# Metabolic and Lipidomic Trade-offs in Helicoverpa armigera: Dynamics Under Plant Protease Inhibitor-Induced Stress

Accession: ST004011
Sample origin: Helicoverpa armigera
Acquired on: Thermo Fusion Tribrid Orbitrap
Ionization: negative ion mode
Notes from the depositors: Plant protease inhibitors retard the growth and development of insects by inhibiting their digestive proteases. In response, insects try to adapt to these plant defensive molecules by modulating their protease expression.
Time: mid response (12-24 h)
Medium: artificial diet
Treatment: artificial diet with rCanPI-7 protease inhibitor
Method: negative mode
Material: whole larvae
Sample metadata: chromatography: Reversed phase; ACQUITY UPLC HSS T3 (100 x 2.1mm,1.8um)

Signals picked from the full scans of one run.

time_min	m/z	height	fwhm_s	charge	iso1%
2.10	242.9438	1.6e4	18	-	-
2.10	416.2924	1.6e4	12	-	-
2.10	462.8798	1.1e4	12	-	-
2.10	332.9222	9.7e3	12	-	-
2.13	393.1722	8.2e4	12	1	22
2.13	449.2639	4.8e4	9	-	-
2.13	519.2535	4.5e4	9	-	-
2.13	316.9482	4.4e4	16	-	-
2.13	384.9357	3.8e4	14	-	-
2.13	248.9607	3.6e4	16	-	-
2.13	378.9189	3.2e4	14	-	-
2.13	461.1598	2.9e4	11	-	-
2.13	438.1355	2.9e4	11	-	-
2.13	452.9233	2.8e4	11	-	-
2.13	310.9314	2.6e4	16	-	-
2.13	406.2354	2.4e4	14	-	-
2.13	529.1474	2.1e4	9	-	-
2.13	446.9064	2.0e4	11	-	-
2.13	422.1408	1.9e4	11	-	-
2.13	586.2389	1.7e4	12	-	-
2.13	520.9106	1.7e4	11	-	-
2.13	517.2517	1.7e4	9	-	-
2.13	514.8941	1.6e4	9	-	-
2.13	501.2245	1.6e4	7	-	-
2.13	687.3895	1.3e4	14	-	-
2.13	536.8849	9.6e3	9	-	-
2.13	597.1347	9.4e3	9	-	-
2.16	529.2815	9.6e4	11	1	38
2.16	314.2343	1.8e4	14	-	-
2.16	625.3756	1.8e4	7	-	-
2.16	588.3323	1.6e4	19	-	-
2.16	438.2638	1.5e4	39	-	-
2.16	487.2474	1.2e4	16	-	-
2.16	611.3233	1.1e4	9	-	-
2.19	447.2530	4.6e4	14	1	21
2.19	622.2909	4.0e4	9	-	-
2.19	716.2817	3.8e4	9	-	-
2.19	578.3119	3.3e4	28	1	36
2.19	762.2782	3.0e4	11	-	-
2.19	500.2800	2.1e4	21	-	-
2.22	648.2948	5.4e4	37	1	52
2.22	564.2615	2.3e4	11	-	-
2.22	678.3118	2.3e4	32	-	-
2.25	814.5631	4.2e4	11	1	46
2.25	1039.6045	3.3e4	14	1	45
2.25	969.5989	1.6e4	11	-	-
2.25	710.2639	1.3e4	35	-	-
2.28	565.3569	8.5e4	14	-	-
2.28	694.2912	7.8e4	37	1	28
2.28	477.2999	7.2e4	14	-	-
2.28	565.2977	6.5e4	12	1	31
2.28	844.5198	5.2e4	11	1	56
2.28	1116.6415	5.0e4	12	1	71
2.28	560.3741	4.4e4	16	-	-
2.28	631.3498	3.8e4	23	1	31
2.28	993.5984	3.5e4	11	-	-
2.28	616.3055	3.5e4	14	-	-
2.28	606.3434	3.4e4	9	-	-
2.28	858.5651	3.4e4	12	1	53
2.28	568.3246	3.2e4	9	-	-
2.28	560.3866	2.9e4	9	-	-
2.28	770.4655	2.8e4	9	1	36
2.28	608.3577	2.4e4	16	1	36
2.28	599.3244	2.3e4	9	-	-
2.28	1125.5734	2.3e4	32	-	-
2.28	997.5601	2.2e4	14	1	68
2.28	594.3446	2.2e4	12	-	-
2.28	1073.6389	1.5e4	19	1	78
2.28	622.2100	1.5e4	18	-	-
2.28	960.5639	1.5e4	9	-	-
2.28	901.6152	1.3e4	11	-	-
2.28	1114.6247	1.3e4	14	-	-
2.28	951.5511	1.2e4	14	-	-
2.28	677.3921	1.2e4	11	-	-
2.28	1079.5765	1.0e4	25	-	-
2.28	952.5731	9.8e3	14	-	-
2.31	477.2595	9.1e4	25	-	-
2.31	602.3220	3.8e4	9	-	-
2.31	1074.5952	3.6e4	19	1	66
2.31	565.3646	3.3e4	27	-	-
2.31	802.4735	1.9e4	12	1	53
2.31	562.3261	1.6e4	16	-	-
2.31	616.2933	1.5e4	39	-	-
2.31	652.3484	1.2e4	12	-	-
2.31	563.3361	1.2e4	9	-	-
2.31	1167.6296	1.1e4	12	1	44
2.34	473.2184	2.1e4	9	-	-
2.34	479.3739	2.0e4	9	-	-
2.34	564.4133	1.5e4	19	-	-
2.34	649.3255	1.2e4	23	-	-
2.37	479.2962	9.3e4	16	1	13
2.37	1041.6214	8.1e4	21	1	57
2.37	999.5741	6.7e4	23	1	50
2.37	476.2487	6.4e4	19	1	23
2.37	473.2091	3.8e4	32	-	-
2.37	479.3835	3.6e4	32	-	-
2.37	816.5795	2.7e4	28	1	44
2.37	477.3046	2.2e4	34	-	-
2.37	576.2055	2.2e4	28	-	-
2.37	846.5660	1.6e4	14	1	69
2.37	1091.6321	1.4e4	20	-	-
2.37	476.3665	1.3e4	21	-	-
2.37	575.1979	1.2e4	11	-	-
2.39	1092.6444	8.9e4	18	1	71
2.39	422.3292	1.1e4	19	-	-
2.42	426.2702	1.9e4	14	1	34
2.45	468.3364	7.5e4	14	1	29
2.45	470.2906	7.5e4	14	1	25
2.45	475.2861	4.5e4	9	-	-
2.45	1101.6492	4.3e4	12	1	69
2.45	994.6164	3.8e4	18	-	-
2.45	507.2180	3.7e4	14	1	32
2.45	783.5373	3.6e4	18	1	47
2.45	1023.6578	3.1e4	9	1	51
2.45	567.2728	2.9e4	11	1	33
2.45	492.3099	2.9e4	12	1	27
2.45	651.3328	2.7e4	27	1	33
2.45	552.2187	2.7e4	18	1	37
2.45	645.3670	2.7e4	23	1	41
2.45	600.3649	2.6e4	27	1	28
2.45	485.2615	2.5e4	20	-	-
2.45	485.3041	2.4e4	32	1	30
2.45	533.3381	2.4e4	18	-	-
2.45	408.3106	2.2e4	18	-	-
2.45	1004.6199	2.1e4	21	1	65
2.45	408.3073	2.0e4	14	-	-
2.45	962.5728	1.9e4	21	1	74
2.45	930.5872	1.8e4	18	1	49
2.45	485.3003	1.7e4	28	1	42
2.45	543.3292	1.5e4	12	-	-
2.45	1090.6279	1.4e4	27	-	-
2.45	505.2608	1.2e4	30	-	-
2.45	600.3167	1.2e4	21	-	-
2.45	899.6182	1.2e4	11	-	-
2.45	777.5787	1.1e4	7	-	-
2.45	521.2873	9.9e3	9	-	-
2.45	733.4870	9.5e3	9	-	-
2.48	519.3207	8.3e4	16	1	27
2.48	596.3363	8.2e4	16	1	33
2.48	407.2772	7.6e4	16	1	25
2.48	906.5634	5.3e4	18	1	46
2.48	407.3139	4.2e4	14	1	12
2.48	407.3184	1.7e4	20	1	29
2.48	1076.6491	1.4e4	20	1	70
2.48	476.3493	1.1e4	9	-	-
2.48	621.2025	1.0e4	43	-	-
2.48	580.3357	1.0e4	11	-	-
2.48	537.2522	1.0e4	21	-	-
2.51	485.2631	2.5e4	32	-	-
2.51	407.2726	2.0e4	21	-	-
2.51	407.3229	1.5e4	14	1	34
2.51	393.2773	1.4e4	18	-	-
2.54	975.5501	8.0e4	32	-	-
2.54	599.3613	6.9e4	30	-	-
2.57	552.3325	1.0e5	27	1	25
2.57	407.3061	6.3e4	16	-	-
2.60	464.2800	4.4e4	27	-	-
2.60	623.3220	3.0e4	28	-	-
2.60	488.2933	2.2e4	36	-	-
2.60	522.3083	1.2e4	27	-	-
2.60	1053.5740	1.1e4	28	1	51
2.63	976.5539	4.8e4	35	1	32
2.63	483.2735	3.6e4	16	1	30
2.63	535.3068	2.2e4	25	-	-
2.63	284.2240	2.1e4	14	-	-
2.66	1131.5900	5.7e4	28	1	67
2.66	614.3440	5.6e4	32	-	-
2.66	606.2378	5.5e4	39	1	27
2.66	560.2451	3.9e4	36	1	23
2.66	536.3000	3.2e4	20	1	21
2.66	337.2065	3.0e4	23	1	16
2.66	716.2814	2.0e4	25	-	-
2.66	1199.5764	1.7e4	18	-	-
2.66	1111.5245	1.7e4	18	1	51
2.66	417.2863	1.6e4	20	-	-
2.66	974.5503	1.5e4	23	-	-
2.66	590.2604	1.1e4	36	-	-
2.66	1193.5597	9.9e3	25	1	72
2.66	574.2454	9.6e3	28	-	-
2.69	343.2861	4.9e4	14	1	17
2.69	1043.5376	3.3e4	21	1	43
2.69	628.2289	2.5e4	21	1	38
2.69	560.3383	1.6e4	21	1	32
2.69	1062.6040	1.4e4	25	-	-
2.69	1021.5550	1.2e4	36	1	85
2.69	536.2360	1.0e4	25	-	-
2.69	596.2393	1.0e4	21	-	-
2.69	620.3384	1.0e4	21	-	-
2.72	506.2901	3.7e4	18	1	27
2.72	534.2379	3.2e4	25	-	-
2.72	611.3256	3.1e4	52	-	-
2.72	762.2782	3.0e4	23	1	36
2.72	590.3478	2.9e4	28	1	33
2.72	622.2907	2.8e4	27	1	39
2.72	341.1964	1.9e4	30	-	-
2.72	574.2568	1.8e4	32	-	-
2.72	585.3059	1.7e4	25	-	-
2.72	485.2666	1.6e4	25	-	-
2.72	396.2953	1.5e4	18	-	-
2.72	561.2588	1.2e4	16	-	-
2.72	416.3397	9.8e3	11	-	-
2.72	442.1676	9.5e3	16	-	-
2.75	475.2827	9.7e4	30	-	-
2.75	674.2254	4.0e4	21	1	33
2.75	612.3297	2.9e4	25	-	-
2.75	622.3430	2.1e4	34	1	41
2.75	690.2783	2.0e4	21	-	-
2.75	670.2135	1.9e4	16	-	-
2.75	830.2654	1.9e4	23	1	33
2.75	365.2314	1.8e4	20	-	-
2.75	453.3236	1.6e4	28	-	-
2.75	590.2726	1.5e4	25	1	45
2.75	784.2689	1.4e4	21	-	-
2.75	381.3019	1.4e4	32	-	-
2.75	658.2473	9.9e3	34	-	-
2.78	768.2949	7.1e4	21	1	42
2.78	520.3049	4.3e4	16	1	22
2.78	742.2130	2.5e4	23	1	35
2.78	602.2254	2.5e4	21	-	-
2.78	758.2659	1.3e4	18	-	-
2.78	679.2427	1.0e4	20	-	-
2.78	542.2515	1.0e4	36	-	-
2.78	433.2187	9.4e3	14	-	-
2.81	680.2421	9.8e4	23	1	26
2.81	581.3155	6.8e4	25	1	43
2.81	395.2921	6.2e4	16	-	-
2.81	748.2296	5.1e4	18	1	33
2.81	543.2672	4.0e4	36	-	-
2.81	604.3322	2.5e4	23	1	56
2.81	665.2942	2.0e4	27	1	30
2.81	904.2696	1.9e4	21	1	48
2.81	566.3149	1.8e4	18	-	-
2.81	696.2163	1.7e4	18	1	30
2.81	898.2523	1.3e4	20	1	35
2.81	764.2039	1.1e4	18	-	-
2.81	878.1877	1.1e4	18	-	-
2.81	653.3026	1.0e4	12	-	-
2.81	404.2576	9.5e3	16	-	-
2.84	836.2821	4.0e4	20	1	38
2.84	553.2711	3.9e4	21	1	44
2.84	816.2174	2.7e4	16	1	33
2.84	551.2996	2.2e4	12	-	-
2.84	611.2551	2.1e4	21	-	-
2.84	407.1882	2.0e4	21	-	-
2.84	810.2005	1.8e4	20	-	-
2.84	884.2051	1.7e4	16	-	-
2.84	733.4184	1.6e4	20	1	38
2.84	629.3158	1.6e4	12	-	-
2.84	985.5610	1.4e4	12	1	55
2.84	434.2533	1.1e4	16	-	-
2.84	465.2823	1.1e4	25	-	-
2.84	738.2011	1.0e4	23	-	-
2.87	535.2484	5.4e4	14	1	36
2.87	440.1516	4.1e4	20	1	25
2.87	424.1563	3.6e4	20	-	-
2.87	374.3280	3.4e4	16	1	25
2.87	395.1537	2.4e4	18	-	-
2.87	812.5616	2.4e4	11	1	58
2.87	396.1619	1.4e4	20	-	-
2.87	972.2567	1.0e4	14	-	-
2.87	621.2581	9.5e3	30	-	-
2.90	362.2472	5.7e4	16	1	26
2.90	381.2321	3.0e4	18	1	21
2.90	268.7794	1.4e4	56	-	-
2.90	561.2712	1.3e4	18	-	-
2.93	589.3031	1.0e4	16	-	-
2.93	654.3111	9.4e3	18	-	-
2.96	530.3027	6.7e4	16	-	-
2.96	1059.6648	4.8e4	12	1	60
2.96	1127.6518	2.1e4	14	1	58
2.96	1107.5878	1.8e4	14	1	58
2.96	902.6255	1.8e4	18	-	-
2.96	1195.6398	1.5e4	12	1	35
2.96	578.3468	1.4e4	14	-	-
2.96	754.2496	1.1e4	14	-	-
2.96	728.2784	1.1e4	16	-	-
2.99	480.3100	7.3e4	14	1	23
2.99	1035.6647	6.1e4	11	1	53
2.99	812.2819	6.0e4	16	1	37
2.99	971.6125	5.9e4	12	1	56
2.99	670.2899	4.3e4	14	1	28
2.99	598.2904	3.8e4	16	1	29
2.99	1103.6521	3.1e4	11	1	53
2.99	880.2692	3.0e4	18	1	29
2.99	1039.6002	2.5e4	14	1	69
2.99	541.3232	1.9e4	7	-	-
2.99	541.3090	1.9e4	12	-	-
2.99	592.3041	1.5e4	14	1	34
2.99	686.2621	1.4e4	11	-	-
2.99	640.3474	1.0e4	28	-	-
3.02	738.2775	3.5e4	18	1	34
3.02	806.2648	2.9e4	16	1	33
3.02	666.2780	2.8e4	18	-	-
3.02	624.2932	2.6e4	18	1	30
3.02	692.2807	2.5e4	14	1	27
3.02	532.2996	2.2e4	16	1	30
3.02	734.2657	2.1e4	18	1	25
3.02	760.2676	1.9e4	18	-	-
3.02	874.2521	1.8e4	18	-	-
3.02	948.2569	1.7e4	18	1	32
3.02	1171.6392	1.7e4	11	1	86
3.02	802.2534	1.1e4	16	-	-
3.02	822.2374	1.1e4	16	-	-
3.02	592.2923	1.0e4	12	-	-
3.02	495.2739	9.6e3	39	-	-
3.05	531.3059	1.7e4	14	-	-
3.05	942.2393	1.6e4	16	-	-
3.05	828.2556	1.5e4	16	-	-
3.08	402.2688	1.4e4	14	-	-
3.08	383.2747	1.4e4	11	-	-
3.08	462.8799	1.1e4	25	-	-
3.11	409.2365	2.0e4	32	1	29
3.11	242.9438	1.9e4	32	-	-
3.11	328.0986	1.9e4	11	-	-
3.11	874.5470	1.3e4	35	1	53
3.11	946.6125	1.3e4	11	1	95
3.11	502.2954	1.1e4	34	-	-
3.11	270.7793	1.0e4	54	-	-
3.13	452.9233	4.0e4	16	-	-
3.13	248.9607	3.9e4	27	-	-
3.13	446.9065	3.1e4	28	-	-
3.13	310.9314	3.0e4	28	-	-
3.13	878.6255	2.7e4	11	1	46
3.13	441.2504	2.5e4	12	1	23
3.13	360.7151	2.1e4	35	-	-
3.13	383.2804	2.0e4	7	-	-
3.13	299.0957	1.8e4	11	-	-
3.13	509.2380	1.7e4	9	-	-
3.13	425.2585	1.7e4	12	-	-
3.13	860.5784	1.5e4	9	1	39
3.13	306.9194	1.1e4	28	-	-
3.13	671.2161	1.0e4	11	-	-
3.13	420.2510	1.0e4	27	-	-
3.13	1014.6002	9.7e3	7	1	96
3.13	409.2272	9.4e3	12	-	-
3.16	587.2546	7.6e4	12	1	34
3.16	444.3337	6.5e4	14	1	25
3.16	316.9482	6.4e4	27	-	-
3.16	669.4020	5.7e4	15	1	44
3.16	378.9189	5.1e4	27	-	-
3.16	384.9356	4.5e4	27	-	-
3.16	655.2423	4.0e4	9	1	36
3.16	255.2332	3.1e4	22	-	-
3.16	514.8938	3.0e4	12	-	-
3.16	520.9107	2.6e4	14	-	-
3.16	610.3373	2.5e4	28	1	26
3.16	581.2375	2.3e4	9	1	31
3.16	649.2254	2.0e4	11	1	31
3.16	723.2297	2.0e4	9	1	53
3.16	513.2501	2.0e4	12	1	29
3.16	362.7147	1.9e4	37	-	-
3.16	767.5914	1.9e4	7	-	-
3.16	394.8915	1.8e4	27	-	-
3.16	419.2689	1.7e4	15	-	-
3.16	519.2530	1.7e4	9	-	-
3.16	588.8983	1.7e4	11	-	-
3.16	582.8815	1.6e4	11	-	-
3.16	260.8740	1.4e4	27	-	-
3.16	337.1431	1.4e4	7	-	-
3.16	468.2694	1.4e4	9	-	-
3.16	791.2176	1.4e4	9	-	-
3.16	603.2288	1.3e4	11	-	-
3.16	362.9413	1.2e4	14	-	-
3.16	468.8970	1.2e4	14	-	-
3.16	442.8947	1.1e4	18	-	-
3.16	503.2402	1.1e4	11	-	-
3.16	650.8688	1.1e4	9	-	-
3.16	446.2878	1.0e4	12	-	-
3.16	467.2533	1.0e4	9	-	-
3.16	528.2149	1.0e4	12	-	-
3.16	789.5734	9.8e3	7	-	-
3.16	400.9097	9.7e3	25	-	-
3.19	347.1719	7.1e4	12	1	11
3.19	445.2601	2.7e4	21	1	44
3.19	397.2598	2.5e4	10	-	-
3.19	689.3917	1.3e4	34	1	50
3.19	301.1665	1.2e4	15	-	-
3.19	512.3214	1.1e4	7	-	-
3.19	421.2811	1.0e4	7	-	-
3.19	495.3195	9.5e3	22	-	-
3.22	838.2976	4.7e4	10	1	41
3.22	764.2934	4.3e4	22	-	-
3.22	906.2854	2.7e4	8	-	-
3.22	832.2809	2.7e4	22	1	39
3.22	972.6292	2.5e4	8	-	-
3.22	900.2682	2.4e4	6	-	-
3.22	786.2850	1.9e4	19	-	-
3.22	625.3103	1.7e4	21	-	-
3.22	760.2826	1.6e4	19	-	-
3.22	693.2984	1.4e4	14	-	-
3.22	1065.6170	1.4e4	12	-	-
3.25	997.6287	3.0e4	15	1	58
3.25	1129.6680	2.5e4	15	1	69
3.25	626.3036	1.7e4	24	-	-
3.25	780.2657	1.3e4	19	-	-
3.25	383.3270	1.2e4	19	-	-
3.28	904.6416	7.4e4	12	1	46
3.28	619.3204	6.1e4	19	1	34
3.28	380.2814	3.2e4	14	1	32
3.28	583.3373	2.4e4	22	-	-
